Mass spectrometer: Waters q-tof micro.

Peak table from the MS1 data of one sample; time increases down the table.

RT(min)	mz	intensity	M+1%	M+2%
5.05	735.578	2.6e3	-	-
5.05	836.532	1.5e3	-	-
5.06	811.669	4.4e3	-	-
5.06	816.572	2.9e3	-	-
5.06	866.651	2.9e3	-	-
5.06	733.550	1.5e3	-	-
5.06	789.543	1.4e3	-	-
5.06	860.616	1.0e4	56	23
5.06	793.563	3.0e3	-	-
5.06	827.626	2.0e3	-	-
5.06	876.592	2.0e3	-	-
5.06	706.543	1.9e3	-	-
5.06	799.593	1.6e3	-	-
5.06	797.655	5.8e3	-	-
5.06	890.581	1.4e3	59	-
5.07	757.560	6.1e3	-	-
5.07	809.598	3.8e3	-	-
5.07	842.576	2.2e3	-	-
5.07	832.645	1.7e3	54	-
5.07	149.024	1.5e3	-	-
5.07	788.535	2.0e3	-	-
5.07	798.586	6.7e3	-	-
5.07	812.538	4.6e3	49	-
5.07	846.606	3.2e3	-	-
5.07	864.566	2.4e3	53	-
5.07	606.554	1.4e3	-	-
5.08	848.652	6.1e3	61	22
5.08	810.593	3.0e3	-	-
5.08	836.547	2.6e3	-	-
5.09	781.596	6.0e3	-	-
5.09	888.648	7.3e3	55	-
5.09	844.621	5.2e3	47	30
5.09	841.578	1.7e3	-	-
5.09	747.904	1.3e3	-	-
5.10	836.575	6.7e3	42	-
5.10	756.570	8.7e3	-	-
5.10	785.559	4.3e3	-	-
5.10	747.258	2.5e3	50	-
5.10	1141.388	2.2e3	101	-
5.10	706.535	1.9e3	-	-
